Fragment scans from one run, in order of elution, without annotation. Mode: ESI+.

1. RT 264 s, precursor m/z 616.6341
Mass          norm. int.
===========================
133.0833      999
89.0578       708
177.1080      601
146.0920      440
124.0791      376
102.0656      331
80.0526       285
87.0419       260
166.0876      236
221.1355      195
199.1222      185
168.1024      177
188.1019      161
155.0965      147
210.1115      147
117.0885      141
131.0706      106
539.9963      106
331.9476      102
144.0735      99
232.1290      90
193.1118      87
393.9638      83
243.1467      80
290.9203      77
391.9742      74
190.1205      73
111.0753      72
246.9203      70
247.9237      64
311.9385      64
254.1400      63
212.1288      62
475.9756      61
113.0543      60
289.9366      60

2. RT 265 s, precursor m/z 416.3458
Mass          norm. int.
===========================
416.3496      999
273.2209      136
121.1041      99
255.2095      95
161.1330      87
149.0242      85
403.4385      63
126.1171      59
183.1871      59
221.0998      59
399.8484      59
109.0984      57
271.0659      57
287.0304      57
337.1004      57
372.0192      55
123.1123      53
286.0718      53
314.2080      53
256.2013      49
275.0336      49
199.0004      47
380.2605      47
381.3532      47
399.3506      47
85.0257       45
136.0791      45
258.8809      45
383.0690      45
397.0801      45
398.2383      45
398.3694      45
167.0595      42
227.9499      42
366.9773      40
373.0985      40

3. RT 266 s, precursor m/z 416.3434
Mass          norm. int.
===========================
416.3451      999
273.2169      210
398.3414      160
325.0988      114
145.1008      112
315.1996      87
161.1301      84
284.9476      73
302.1291      71
230.7636      68
245.1290      66
366.0813      66
398.3134      66
305.9241      62
334.0025      59
114.0889      57
239.1690      57
274.1711      57
407.4872      57
350.1950      55
174.9507      50
275.9954      50
326.0218      50
390.9698      50
150.9800      48
171.1141      48
286.2457      46
296.9570      46
322.2050      46
253.1864      43
256.2083      43
338.8826      43
414.1687      43
414.3123      43
164.9822      36
232.9176      36

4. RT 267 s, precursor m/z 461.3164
Mass          norm. int.
===========================
461.3137      999
319.1961      128
340.6570      113
443.1487      107
180.0179      98
253.1253      95
254.9179      92
360.1763      86
388.0334      86
89.0601       83
141.0006      81
422.9898      81
399.0628      75
439.9184      72
131.0847      69
383.2558      69
240.1820      66
283.9924      66
337.0212      66
440.8043      66
383.0080      63
407.2060      60
434.9309      60
407.0504      57
417.0815      57
418.0753      57
158.9590      51
355.1430      51
410.2572      51
360.9699      48
459.3134      48

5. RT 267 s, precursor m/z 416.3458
Mass          norm. int.
===========================
416.3473      999
161.1313      203
255.2039      119
140.0657      88
398.3382      84
404.8898      82
365.2727      80
273.2176      78
147.1089      73
339.0758      71
121.0631      67
395.3402      65
319.0879      63
329.1766      63
149.0109      60
245.0746      60
86.0945       58
265.9522      56
268.2148      56
121.1036      54
248.9355      54
397.9339      54
331.7854      50
389.0387      50
122.1056      47
195.9832      45
227.9439      45
320.9039      43
375.1949      43
178.9356      41
171.1207      39
215.0226      35
230.8245      35
306.9977      35
371.6590      35
409.0425      35

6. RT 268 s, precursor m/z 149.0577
Mass          norm. int.
===========================
149.0574      999
105.0328      121
106.0350      69
128.0122      54
84.9570       37
95.0468       27

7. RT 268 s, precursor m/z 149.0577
Mass          norm. int.
===========================
149.0574      999
105.0298      123
137.0211      31
80.9516       28
138.0000      24
84.9578       23
121.0264      23
130.0073      17
130.0852      16

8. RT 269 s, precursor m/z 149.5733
Mass          norm. int.
===========================
105.0324      999
132.0027      224
106.8474      213
125.0308      147
109.0681      137

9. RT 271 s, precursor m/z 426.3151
Mass          norm. int.
===========================
355.2571      999
373.2666      472
356.2606      240
426.3110      129
374.2745      94
213.1620      57
199.1423      54
411.2076      48
245.1519      47
391.2792      46
337.2452      44
239.1777      41
273.1872      37
355.1955      35
410.2487      33
227.1757      32
393.2014      32
159.1127      29
261.1815      28
215.1750      25
254.1966      25
357.2693      25
247.1717      24
410.7476      23
225.1585      22
147.1156      22
133.0992      21

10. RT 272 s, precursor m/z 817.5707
Mass          norm. int.
===========================
355.2578      999
373.2686      555
356.2607      234
817.5702      183
374.2725      175
245.1488      55
799.5607      47
391.2778      42
357.2628      38
213.1593      38
337.2466      37
227.1768      34
199.1455      30
800.5599      27
254.1998      25
159.1146      22
247.1652      21

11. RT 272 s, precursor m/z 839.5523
Mass          norm. int.
===========================
431.2696      999
432.2734      262
839.5529      237
355.2570      140
356.2601      63
449.2798      63
373.2680      51
433.2745      50
374.2731      46
427.3168      39
632.4095      35
431.2129      32
632.9076      29
426.3124      26
818.5848      22

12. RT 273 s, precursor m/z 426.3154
Mass          norm. int.
===========================
355.2590      999
373.2710      515
356.2601      272
374.2750      186
254.1958      166
247.1620      159
391.2798      107
183.1129      86
213.1597      82
245.1526      80
392.2824      72
145.0967      65
197.1251      60
199.1381      60
159.1136      58
181.1223      51
203.1440      47
194.1214      46
319.1317      46
355.2008      46
337.0923      43
183.0479      41
207.0720      40
317.8984      40
401.2140      40
196.1382      37
207.1286      37
290.1053      37
411.2195      35
313.1726      34
119.0863      32
227.1856      32
246.1464      32
338.2408      32
205.1803      31
252.0937      31

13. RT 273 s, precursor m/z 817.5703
Mass          norm. int.
===========================
355.2594      999
373.2693      602
356.2592      390
817.5710      312
374.2692      280
799.5655      162
391.2738      130
147.1154      88
800.5670      83
473.1329      80
162.1359      70
133.0990      62
313.1992      62
319.2386      62
261.1877      60
357.2486      57
227.1404      55
337.1430      55
199.1365      54
493.6787      50
187.1395      49
244.1673      49
277.1938      49
687.9982      49
691.6188      49
807.3178      49
133.0849      47
247.1060      47
317.9900      47
389.9027      47
173.1217      45
193.0387      45
253.2032      45
456.5515      45
178.1305      44
227.1741      44

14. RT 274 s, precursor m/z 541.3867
Mass          norm. int.
===========================
117.0902      999
441.3185      251
505.2008      213
233.1694      207
115.0747      175
447.2332      152
459.0362      134
306.1550      129
135.0990      117
355.2553      114
165.1537      108
459.3356      108
175.1291      105
409.1700      102
366.7875      99
416.9181      99
292.2202      96
500.1496      96
486.2524      93
507.1479      88
475.3265      85
118.0904      82
287.1334      79
449.1780      79
494.9695      79
539.0237      79
101.0573      76
179.0105      76
251.0898      76
291.2030      76
384.9330      76
443.3282      76
155.0982      73
295.1218      73
312.1594      73
518.0391      73

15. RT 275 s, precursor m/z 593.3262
Mass          norm. int.
===========================
180.0995      999
303.1638      807
343.1617      481
591.3090      307
344.1607      165
593.3274      141
304.1652      138
164.0693      134
468.2421      116
221.8183      95
124.0765      83
181.1036      73
239.1476      70
573.2635      70
86.8817       69
212.1246      60
302.9796      60
337.1010      59
508.5329      57
209.1016      55
469.2536      53
206.7936      52
211.1203      50
252.8623      50
328.1521      50
207.7836      49
232.1256      49
301.1543      49
137.1288      47
240.1548      47
591.2501      47
149.0800      46
167.0837      44
289.8553      44
300.1761      44
142.9478      43

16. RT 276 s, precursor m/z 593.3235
Mass          norm. int.
===========================
180.0988      999
303.1648      935
343.1569      500
591.2960      292
304.1680      281
468.2447      270
164.0661      170
344.1607      143
466.2223      122
180.0756      117
593.3185      111
124.0743      96
199.0892      81
133.0775      79
538.3237      79
328.6732      75
454.9438      74
224.1316      70
422.4607      70
157.0909      64
552.1931      62
305.1425      60
339.0716      58
463.1679      58
146.0892      57
343.1172      57
149.0574      55
469.2481      55
105.0445      53
315.0285      53
354.2037      53
144.0701      51
586.4756      51
225.1434      49
484.0367      49
587.7556      49

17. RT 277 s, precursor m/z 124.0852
Mass          norm. int.
===========================
124.0854      999
108.0602      37

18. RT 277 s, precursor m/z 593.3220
Mass          norm. int.
===========================
303.1650      999
180.0982      723
591.3103      528
343.1621      443
468.2531      271
593.3203      266
155.0973      189
344.1673      189
181.1014      122
304.1669      104
301.1514      97
166.0913      96
124.0783      90
164.0727      78
188.1068      78
133.0807      75
493.5373      75
270.1305      71
211.1260      68
267.1482      66
141.1047      64
345.1669      64
466.2400      64
493.0430      64
343.2130      59
107.0704      57
533.1202      56
591.1772      56
199.1191      54
210.1088      52
249.0838      52
479.2892      52
165.1052      50
205.0110      50
232.1239      50
239.1108      50

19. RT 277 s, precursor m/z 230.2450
Mass          norm. int.
===========================
230.2452      999
85.0982       145
76.9736       87
149.0629      85
85.0258       81
97.0599       81
183.0217      75
167.1031      72
105.0322      69
116.0008      69
136.9400      66
147.0542      63
108.0639      60
159.0043      60
213.0722      60
200.8318      57
223.0072      51
106.0342      48

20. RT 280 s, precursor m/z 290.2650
Mass          norm. int.
===========================
290.2640      999
242.2387      334
122.0734      136
287.0894      119
97.9897       112
245.1926      106
260.9221      106
181.0138      99
267.0391      96
95.0446       89
243.2208      89
105.0314      83
128.9457      83
205.0938      83
201.1170      79
228.2282      76
256.0468      76
273.2670      76
164.1180      69
231.0573      69
212.2338      63
240.0965      56
243.2502      56
263.9667      56

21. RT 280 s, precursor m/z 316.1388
Mass          norm. int.
===========================
149.0563      999
150.0610      201
180.0983      178
105.0294      69
303.1676      55
222.0393      41
240.0478      37
166.0769      27
124.0797      25
147.9957      24
148.0907      23
258.0591      23
283.6890      23
102.9704      21
150.0967      21
294.0127      20

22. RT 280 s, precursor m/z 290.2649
Mass          norm. int.
===========================
290.2659      999
242.2398      230
288.2440      89
118.0823      79
262.0857      49
243.2432      47
177.9848      46
93.0689       45
254.9305      45
271.1331      43
232.1162      42
157.0287      40
250.9831      40
288.2836      40
163.0223      39
106.0481      37
122.0818      37
175.0405      37
249.1386      37
90.9724       35
188.9192      35
243.0509      35
86.0631       33
86.0965       33
210.8866      33
232.0435      33
220.9299      32
223.0043      32
228.2297      32
255.1602      32
270.9852      32
287.8720      32
168.1042      30
265.1015      27
184.9830      26
149.0879      24

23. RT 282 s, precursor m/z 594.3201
Mass          norm. int.
===========================
180.0989      999
303.1659      834
343.1596      223
468.2422      185
304.1667      161
594.3226      150
344.1652      148
181.0999      101
164.0667      84
469.2455      77
592.3085      66
182.1069      51
305.1653      47
124.0748      44
301.1481      38
591.3145      34
268.1294      29
211.1223      28
89.0577       25
493.5679      23
466.2214      22
385.9781      21
85.0792       21
345.1662      20

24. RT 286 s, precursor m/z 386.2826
Mass          norm. int.
===========================
386.2852      999
214.1160      132
183.1723      129
266.0441      129
75.0580       111
86.0932       105
109.0884      105
270.9690      105
85.0249       101
183.0610      95
144.0932      89
252.0140      89
203.0604      77
227.0211      77
297.0685      77
326.9544      77
197.0054      74
201.1671      74
302.1099      74
340.9972      71
347.2259      71
120.0774      65
299.1169      65
344.1712      55
200.0188      52
210.8906      52
145.0459      49

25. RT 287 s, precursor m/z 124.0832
Mass          norm. int.
===========================
124.0840      999
121.0271      120
84.9576       71
84.0623       68
122.0252      58

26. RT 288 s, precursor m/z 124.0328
Mass          norm. int.
===========================
84.9565       999
112.0347      925
124.0347      851

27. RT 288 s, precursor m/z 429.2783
Mass          norm. int.
===========================
429.2759      999
413.3003      131
306.0418      88
149.1285      86
331.9720      72
414.3110      72
397.0087      70
320.8992      66
119.0884      63
135.1140      63
329.2225      61
317.1172      59
394.2039      59
165.1303      57
291.9920      57
411.2843      57
244.1339      55
395.2788      53
149.0591      49
275.1678      49
323.0267      49
106.0337      47
407.0482      47
113.0934      45
300.1550      45
392.9390      45
152.9544      43
215.1720      43
225.1580      43
255.2051      43
277.1873      43
382.8415      43
414.1718      43
320.0271      39
152.8886      37
407.1951      37

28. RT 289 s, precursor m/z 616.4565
Mass          norm. int.
===========================
455.9785      999
289.9387      787
287.9443      630
413.9734      612
245.9374      520
117.0901      418
351.9497      375
285.9489      357
331.9569      345
477.9840      327
272.9307      321
370.9485      285
391.9718      285
139.0728      279
248.9099      279
309.9474      272
337.0896      254
349.9565      248
89.0586       242
204.9700      242
330.1721      242
383.3224      236
540.0054      236
310.9336      230
393.9622      230
164.0515      218
352.9400      218
207.1216      212
422.1493      212
475.9843      212
190.9783      200
511.2116      200
226.9743      194
274.9280      194
246.9164      188
254.9153      188

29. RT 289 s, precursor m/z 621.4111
Mass          norm. int.
===========================
621.4080      999
539.9969      528
245.9352      243
331.9478      203
477.9820      164
393.9606      155
212.9103      154
351.9556      154
413.9732      154
475.9871      148
558.0044      131
285.9486      130
287.9427      126
243.9389      115
455.9845      115
309.9437      106
269.9345      104
289.9385      103
290.9245      103
311.9438      94
291.9293      89
248.9752      85
457.9828      85
541.0010      84
250.9091      77
329.9545      77
254.9210      73
247.9287      71
267.9396      71
332.9400      62
391.9736      62
415.9705      62
248.9110      61
333.9439      59
204.9776      57
244.9231      56

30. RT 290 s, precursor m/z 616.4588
Mass          norm. int.
===========================
539.9996      999
558.0190      866
393.9652      741
117.0905      648
331.9497      632
289.9417      617
415.9663      586
413.9706      476
175.1291      414
287.9472      398
246.9149      390
599.4346      382
233.1692      343
311.9502      335
549.9876      335
245.9302      328
301.0151      328
230.9146      312
248.9120      312
291.9650      297
285.9485      289
168.0993      273
253.0305      273
267.9348      273
243.9382      265
309.9558      265
390.8605      258
189.0985      250
219.7837      250
411.9846      250
131.0834      242
329.9368      242
455.9708      242
135.1128      234
249.9026      234
401.3438      234

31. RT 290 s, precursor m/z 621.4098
Mass          norm. int.
===========================
621.4093      999
540.0008      285
245.9318      167
331.9491      95
558.0125      93
477.9782      90
475.9906      88
287.9428      85
393.9675      83
246.9163      80
289.9401      79
247.9280      74
413.9732      61
243.9342      58
351.9572      58
274.9301      57
227.9200      56
415.9598      56
204.9679      55
269.9314      52
455.9812      52
540.9991      49
212.9098      48
267.9412      48
457.9719      47
391.9693      43
311.9430      43
373.9579      42
371.9624      42
89.0591       40
248.9128      39
254.9169      36
288.9319      35
252.9297      34
309.9458      33
186.9637      29

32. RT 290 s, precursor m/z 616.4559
Mass          norm. int.
===========================
616.4519      999
245.9294      416
539.9921      363
290.9210      333
175.1268      261
241.9459      250
393.9694      235
185.9461      223
229.9207      223
291.2146      216
246.9130      212
268.9160      208
288.9279      208
247.9286      204
265.9366      201
475.9833      185
207.9541      166
227.9220      166
457.9780      163
169.9563      151
558.0576      151
117.0862      148
243.9381      148
401.3329      144
285.9429      140
289.9551      140
331.9434      140
333.9482      140
182.9644      136
308.9301      136
351.9673      136
507.2614      136
420.9356      125
477.9811      125
125.0834      121
524.8361      121

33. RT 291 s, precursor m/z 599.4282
Mass          norm. int.
===========================
117.0899      999
175.1286      800
599.4365      363
233.1682      194
349.2498      134
176.1322      129
102.0659      124
541.4034      104
287.0123      97
450.2890      94
290.9085      92
524.1257      92
131.0265      87
234.1638      85
341.2374      85
344.3786      85
479.3275      85
97.0691       80
145.0967      80
264.9207      80
285.1255      80
126.0247      75
157.1153      72
210.1203      72
290.1438      72
453.4527      72
90.0596       70
160.9974      70
188.1012      70
485.9214      70
521.0738      70
144.0740      65
518.8539      62
553.5440      62
291.2217      60
101.0885      57

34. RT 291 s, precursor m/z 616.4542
Mass          norm. int.
===========================
540.0023      999
616.4489      831
245.9333      714
477.9722      410
175.1303      402
233.1748      390
599.4272      347
247.9277      320
246.9172      304
311.9396      300
289.9418      289
212.9074      265
229.9218      219
225.9435      211
329.9534      211
353.9535      211
290.9294      195
455.9843      195
248.9108      183
267.9392      183
117.0850      180
313.1514      180
244.9259      168
475.9867      168
269.9323      164
291.2031      156
182.9605      148
228.9631      148
613.0331      148
232.9177      144
456.4343      144
558.0096      144
287.9197      140
306.9496      140
287.9405      137
243.9379      133

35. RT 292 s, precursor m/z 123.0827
Mass          norm. int.
===========================
108.0229      999

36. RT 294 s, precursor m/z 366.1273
Mass          norm. int.
===========================
243.0985      999
85.0280       899
119.0832      899
364.1263      774
293.2058      699
166.9367      674
253.1428      624
125.9830      599
98.9847       574
225.0650      574
349.2508      574
312.9488      524
136.0612      500
216.8845      474
299.1923      474
304.0983      474
351.0139      450
163.0712      424
178.0034      400

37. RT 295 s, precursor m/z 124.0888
Mass          norm. int.
===========================
108.0521      999
107.0575      916
82.0634       458
81.0713       416

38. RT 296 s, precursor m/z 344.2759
Mass          norm. int.
===========================
163.0729      999
344.2775      556
85.0262       286
325.2476      152
84.9617       103
192.0854      103
163.0206      100
105.0327      95
258.8776      88
195.0184      80
77.0034       77
151.1474      77
83.0833       75
155.1446      75
278.1277      75
342.2581      75
183.1736      67
214.9340      67
145.0991      64
220.9648      64
198.0710      62
263.1212      62
141.9952      59
173.0990      57
98.0640       54
240.1485      51
258.1947      51
240.2263      46
133.0831      44
309.2652      44
326.2563      44
283.0428      41

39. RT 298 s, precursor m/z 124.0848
Mass          norm. int.
===========================
124.0851      999
83.0565       67

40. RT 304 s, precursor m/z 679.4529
Mass          norm. int.
===========================
365.1319      999
337.1051      760
679.4503      658
366.1337      233
552.4100      146
538.5084      124
613.4625      121
580.0560      115
197.0177      102
329.9709      102
133.0862      99
599.4391      99
608.7507      99
534.3251      96
233.0224      90
546.4318      90
348.0926      87
667.0242      87
425.0888      84
525.0189      84
136.9261      81
443.9669      81
520.4849      81
538.9297      81
169.0790      78
198.0960      78
585.6314      78
140.9984      74
593.3571      74
652.9732      74
635.0685      71
89.0579       68
354.2655      68
365.0916      68
412.0586      68
536.4997      68

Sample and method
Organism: Homo sapiens
MS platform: impact
Preparation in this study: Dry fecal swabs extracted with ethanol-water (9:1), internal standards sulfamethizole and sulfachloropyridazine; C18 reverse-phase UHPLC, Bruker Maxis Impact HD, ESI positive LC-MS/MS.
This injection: clinical group: healthy; method: C18 reverse phase, ESI positive, Maxis Impact HD; time: day 12; extract: ethanol-water (9:1); material: feces
Study: Malawi Legume Study
Tags: Stool, metabolomics
MassIVE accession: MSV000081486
